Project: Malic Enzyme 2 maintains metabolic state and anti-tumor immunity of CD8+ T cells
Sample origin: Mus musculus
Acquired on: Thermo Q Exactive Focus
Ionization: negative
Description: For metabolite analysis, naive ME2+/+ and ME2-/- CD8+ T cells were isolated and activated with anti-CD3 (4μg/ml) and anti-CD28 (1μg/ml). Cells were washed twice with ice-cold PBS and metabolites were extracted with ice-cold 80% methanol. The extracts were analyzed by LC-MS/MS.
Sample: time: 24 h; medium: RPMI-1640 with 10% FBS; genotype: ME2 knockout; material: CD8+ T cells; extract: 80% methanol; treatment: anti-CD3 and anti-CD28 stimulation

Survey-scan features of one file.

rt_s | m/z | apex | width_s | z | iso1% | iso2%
552 | 221.013 | 8.9e5 | 12 | 1 | 7 | -
552 | 263.009 | 4.7e5 | 12 | - | - | -
552 | 158.979 | 3.6e5 | 36 | - | - | -
552 | 103.040 | 3.5e5 | 41 | - | - | -
552 | 123.902 | 3.4e5 | 41 | - | - | -
552 | 91.004 | 2.9e5 | 38 | - | - | -
552 | 307.035 | 2.9e5 | 11 | - | - | -
552 | 148.980 | 2.5e5 | 25 | - | - | -
552 | 89.027 | 2.4e5 | 17 | - | - | -
552 | 217.012 | 2.2e5 | 15 | - | - | -
552 | 286.970 | 1.4e5 | 10 | - | - | -
552 | 102.902 | 1.3e5 | 50 | - | - | -
553 | 218.983 | 1.0e6 | 17 | - | - | -
553 | 172.995 | 8.4e5 | 22 | 1 | 6 | -
553 | 75.009 | 7.5e5 | 83 | - | - | -
553 | 87.009 | 6.1e5 | 29 | - | - | -
553 | 229.135 | 4.1e5 | 16 | 1 | 21 | -
553 | 241.031 | 2.7e5 | 15 | - | - | -
553 | 129.017 | 2.1e5 | 20 | - | - | -
553 | 197.005 | 1.9e5 | 21 | - | - | -
553 | 190.976 | 1.4e5 | 45 | - | - | -
553 | 235.014 | 1.3e5 | 11 | - | - | -
554 | 115.040 | 7.5e5 | 11 | - | - | -
554 | 98.907 | 7.3e5 | 56 | - | - | -
554 | 100.904 | 2.9e5 | 51 | - | - | -
554 | 289.102 | 2.1e5 | 17 | - | - | -
554 | 345.012 | 1.4e5 | 16 | - | - | -
555 | 146.983 | 7.5e5 | 23 | - | - | -
555 | 89.026 | 6.4e5 | 11 | 1 | 10 | -
555 | 89.013 | 3.4e5 | 17 | - | - | -
555 | 89.036 | 3.1e5 | 11 | - | - | -
555 | 277.025 | 2.8e5 | 16 | - | - | -
555 | 188.974 | 1.6e5 | 13 | - | - | -
555 | 313.052 | 1.5e5 | 10 | - | - | -
556 | 309.019 | 1.7e5 | 12 | - | - | -
557 | 307.113 | 1.7e6 | 16 | 1 | 19 | 6
557 | 114.936 | 1.7e6 | 9 | - | - | -
557 | 232.998 | 1.0e6 | 19 | - | - | -
557 | 115.021 | 2.6e5 | 16 | - | - | -
557 | 71.014 | 2.6e5 | 19 | - | - | -
557 | 300.986 | 2.0e5 | 17 | - | - | -
558 | 157.012 | 1.2e6 | 21 | - | - | -
558 | 125.901 | 1.5e5 | 40 | - | - | -
558 | 183.005 | 1.4e5 | 51 | - | - | -
559 | 174.993 | 4.2e5 | 18 | - | - | -
559 | 330.118 | 2.2e5 | 10 | - | - | -
559 | 286.091 | 1.6e5 | 20 | - | - | -
560 | 106.041 | 1.9e6 | 5 | - | - | -
560 | 121.030 | 8.6e5 | 16 | - | - | -
560 | 189.975 | 4.0e5 | 42 | - | - | -
560 | 157.000 | 1.4e5 | 16 | - | - | -
560 | 315.002 | 1.3e5 | 10 | - | - | -
561 | 141.017 | 1.4e6 | 5 | - | - | -
561 | 160.977 | 9.6e5 | 59 | 1 | 5 | -
561 | 146.962 | 7.2e5 | 5 | - | - | -
561 | 171.028 | 3.5e5 | 23 | - | - | -
561 | 192.965 | 2.4e5 | 49 | - | - | -
561 | 188.011 | 1.5e5 | 18 | - | - | -
561 | 115.040 | 7.3e5 | 15 | 1 | 8 | -
561 | 88.041 | 4.6e5 | 22 | - | - | -
561 | 130.051 | 1.8e5 | 26 | - | - | -
562 | 247.014 | 4.4e5 | 20 | - | - | -
562 | 346.962 | 1.6e5 | 12 | - | - | -
563 | 270.975 | 3.0e5 | 13 | - | - | -
563 | 206.981 | 2.5e5 | 20 | - | - | -
563 | 126.905 | 2.0e5 | 7 | - | - | -
564 | 90.028 | 1.2e6 | 4 | - | - | -
564 | 187.010 | 1.2e6 | 21 | 1 | 8 | 16
564 | 130.088 | 9.4e5 | 31 | - | - | -
564 | 240.049 | 6.9e5 | 5 | - | - | -
564 | 171.103 | 5.7e5 | 80 | - | - | -
565 | 272.009 | 2.2e5 | 6 | - | - | -
565 | 281.100 | 1.8e5 | 8 | - | - | -
565 | 212.024 | 1.6e5 | 18 | - | - | -
565 | 185.119 | 1.4e5 | 32 | - | - | -
566 | 112.986 | 1.7e6 | 5 | - | - | -
566 | 121.030 | 1.0e6 | 6 | - | - | -
566 | 196.023 | 5.9e5 | 9 | - | - | -
566 | 279.060 | 4.4e5 | 7 | 1 | 14 | -
566 | 185.994 | 4.0e5 | 18 | - | - | -
566 | 146.046 | 2.9e5 | 20 | - | - | -
566 | 286.025 | 2.3e5 | 16 | - | - | -
566 | 360.977 | 2.1e5 | 9 | - | - | -
566 | 211.988 | 1.4e5 | 6 | - | - | -
566 | 159.015 | 1.3e5 | 22 | - | - | -
567 | 213.013 | 8.2e5 | 19 | 1 | 7 | -
567 | 129.039 | 7.4e5 | 15 | 1 | 13 | -
567 | 210.039 | 4.7e5 | 20 | - | - | -
567 | 284.991 | 3.7e5 | 16 | - | - | -
567 | 150.018 | 3.2e5 | 20 | - | - | -
567 | 202.027 | 2.3e5 | 19 | - | - | -
567 | 226.004 | 2.3e5 | 9 | - | - | -
567 | 219.000 | 1.4e5 | 16 | - | - | -
567 | 187.991 | 1.4e5 | 18 | - | - | -
567 | 242.980 | 1.4e5 | 16 | - | - | -
567 | 300.107 | 1.3e5 | 7 | - | - | -
568 | 174.993 | 1.3e6 | 24 | - | - | -
568 | 116.973 | 2.3e5 | 27 | - | - | -
569 | 124.007 | 3.5e5 | 4 | - | - | -
569 | 220.996 | 3.3e5 | 17 | - | - | -
